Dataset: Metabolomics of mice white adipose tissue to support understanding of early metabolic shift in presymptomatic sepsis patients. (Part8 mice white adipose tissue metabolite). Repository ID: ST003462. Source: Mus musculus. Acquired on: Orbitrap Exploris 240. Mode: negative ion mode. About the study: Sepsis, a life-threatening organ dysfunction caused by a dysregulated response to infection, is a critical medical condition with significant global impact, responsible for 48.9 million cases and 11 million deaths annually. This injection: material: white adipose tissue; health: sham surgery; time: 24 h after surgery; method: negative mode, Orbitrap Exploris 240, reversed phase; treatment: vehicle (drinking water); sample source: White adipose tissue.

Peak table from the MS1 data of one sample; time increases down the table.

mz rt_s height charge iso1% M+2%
298.050 240 7.4e4 - - -
343.031 240 6.8e4 - - -
300.992 240 6.3e4 - - -
302.989 240 6.0e4 - - -
331.078 241 2.6e5 1 11 -
444.011 241 2.3e5 1 28 -
231.054 241 1.5e5 - - -
277.041 241 1.4e5 - - -
265.015 241 1.3e5 - - -
283.077 241 1.1e5 - - -
103.920 241 7.4e4 - - -
403.008 241 7.1e4 - - -
416.201 241 6.9e4 - - -
484.189 241 6.4e4 - - -
326.206 241 5.2e4 - - -
87.925 241 4.9e4 - - -
398.005 241 4.7e4 - - -
383.233 241 4.5e4 - - -
327.084 241 4.2e4 - - -
393.202 241 3.6e4 - - -
143.952 241 3.6e4 - - -
370.196 242 2.1e5 1 14 35
294.088 242 1.9e5 1 13 -
448.212 242 1.3e5 1 21 -
520.376 242 1.3e5 - - -
378.229 242 1.2e5 - - -
475.377 242 1.2e5 - - -
189.040 242 1.0e5 - - -
266.023 242 9.4e4 - - -
335.229 242 8.1e4 - - -
424.235 242 7.8e4 - - -
432.011 242 7.1e4 - - -
702.096 242 6.4e4 1 35 -
268.020 242 6.0e4 - - -
397.276 242 6.0e4 - - -
397.215 242 5.5e4 - - -
589.370 242 5.4e4 - - -
187.109 242 5.1e4 - - -
230.047 242 4.8e4 - - -
233.051 242 4.8e4 - - -
443.220 242 3.7e4 - - -
474.370 242 3.7e4 - - -
160.842 242 2.5e5 - - -
172.868 242 1.1e5 - - -
378.212 242 1.0e5 - - -
493.211 242 9.8e4 - - -
240.076 242 7.0e4 - - -
274.038 242 6.2e4 - - -
369.190 242 5.4e4 - - -
344.039 242 5.1e4 - - -
140.150 242 4.7e4 - - -
424.217 242 4.6e4 - - -
330.072 242 4.2e4 - - -
447.206 242 4.1e4 - - -
377.223 242 3.8e4 - - -
126.881 243 1.9e5 - - -
164.836 243 7.6e4 - - -
166.051 243 7.2e4 - - -
339.838 243 5.7e4 - - -
189.858 243 5.1e4 - - -
434.011 243 3.5e4 - - -
162.839 244 2.5e5 - - -
136.910 244 1.7e5 - - -
170.871 244 1.7e5 - - -
128.878 244 1.2e5 - - -
187.861 244 7.3e4 - - -
153.900 244 5.9e4 - - -
183.848 244 5.0e4 - - -
283.060 244 4.2e4 - - -
352.054 244 4.1e4 - - -
163.929 244 4.1e4 - - -
193.877 244 3.8e4 - - -
92.920 244 3.8e4 - - -
170.833 244 5.1e4 - - -
308.864 244 4.3e4 - - -
248.887 244 4.3e4 - - -
102.934 245 7.2e4 - - -
195.907 246 3.9e4 - - -
161.850 247 2.2e5 - - -
219.863 247 1.8e5 - - -
209.834 247 1.8e5 - - -
187.874 247 1.7e5 - - -
144.923 247 1.6e5 - - -
173.926 247 1.5e5 - - -
153.912 247 1.5e5 - - -
223.902 247 1.4e5 - - -
189.871 247 1.2e5 - - -
85.947 247 9.7e4 - - -
119.908 247 9.5e4 - - -
123.878 247 9.0e4 - - -
275.919 247 8.4e4 - - -
242.888 247 7.8e4 - - -
228.846 247 5.8e4 - - -
101.934 247 5.2e4 - - -
230.843 247 4.4e4 - - -
240.872 247 4.3e4 - - -
115.921 247 4.3e4 - - -
463.793 247 4.2e4 - - -
163.897 247 4.2e4 - - -
171.879 247 4.0e4 - - -
99.926 247 4.0e4 - - -
121.904 247 3.9e4 - - -
134.895 247 3.7e4 - - -
163.847 247 1.9e5 - - -
129.867 247 1.5e5 - - -
213.873 247 9.7e4 - - -
265.890 247 9.5e4 - - -
165.844 247 7.5e4 - - -
283.856 247 6.0e4 - - -
145.881 247 5.1e4 - - -
155.910 247 4.5e4 - - -
157.863 247 4.2e4 - - -
238.875 248 1.3e5 - - -
303.913 248 9.9e4 - - -
293.885 248 9.7e4 - - -
143.884 248 7.0e4 - - -
169.907 248 6.4e4 - - -
210.879 248 5.8e4 - - -
163.941 249 2.1e5 - - -
123.902 249 1.9e5 - - -
252.916 249 9.4e4 - - -
148.879 249 8.2e4 - - -
220.909 249 6.1e4 - - -
133.907 250 1.2e5 - - -
125.899 250 6.1e4 - - -
122.894 250 5.8e4 - - -
136.902 250 4.8e4 - - -
168.836 250 4.4e4 - - -
254.952 250 1.1e5 - - -
203.889 250 4.9e4 - - -
290.929 250 4.6e4 - - -
292.926 250 3.9e4 - - -
106.944 250 3.9e4 - - -
406.105 251 2.7e5 1 15 -
231.020 251 2.4e5 - - -
474.092 251 1.7e5 - - -
321.015 251 1.4e5 1 9 -
433.949 251 1.4e5 1 26 -
265.989 251 1.3e5 - - -
316.109 251 1.2e5 - - -
284.025 251 1.1e5 - - -
220.991 251 9.0e4 - - -
287.987 251 7.1e4 - - -
256.948 251 5.6e4 - - -
292.000 251 5.3e4 - - -
350.070 251 4.9e4 - - -
370.162 251 4.7e4 - - -
358.104 251 4.3e4 - - -
276.018 252 2.5e5 1 7 12
342.997 252 2.4e5 - - -
304.869 252 2.1e5 - - -
101.941 252 1.9e5 - - -
143.935 252 1.6e5 - - -
389.003 252 1.3e5 1 14 -
596.882 252 1.2e5 1 35 -
428.086 252 1.0e5 - - -
273.015 252 9.3e4 - - -
213.918 252 8.9e4 - - -
266.978 252 8.1e4 - - -
332.969 252 7.7e4 - - -
392.945 252 7.0e4 - - -
146.931 252 5.5e4 - - -
421.948 252 5.0e4 - - -
343.210 252 4.2e4 - - -
299.007 252 3.8e4 - - -
320.864 252 3.7e4 - - -
681.970 252 3.6e4 - - -
465.787 252 1.3e5 1 32 -
162.893 252 8.7e4 - - -
158.908 252 6.9e4 - - -
307.969 252 5.8e4 - - -
219.081 252 5.5e4 - - -
317.998 252 5.0e4 - - -
156.895 252 4.8e4 - - -
161.894 252 4.2e4 - - -
155.874 253 2.1e5 - - -
136.910 253 2.0e5 - - -
180.900 253 2.0e5 - - -
126.881 253 1.7e5 - - -
157.872 253 1.4e5 - - -
136.863 253 1.3e5 - - -
128.878 253 1.1e5 - - -
494.790 253 7.3e4 - - -
197.890 253 7.0e4 - - -
138.907 253 6.7e4 - - -
153.900 253 6.3e4 - - -
98.907 253 5.8e4 - - -
344.866 253 5.3e4 - - -
159.894 253 5.3e4 - - -
92.920 253 4.9e4 - - -
163.929 253 4.6e4 - - -
343.946 253 4.3e4 - - -
235.076 253 4.1e4 - - -
190.888 253 4.0e4 - - -
328.828 253 3.8e4 - - -
159.869 253 3.7e4 - - -
511.793 254 1.3e5 1 21 -
656.715 254 7.5e4 - - -
160.893 254 5.7e4 - - -
210.885 254 5.4e4 - - -
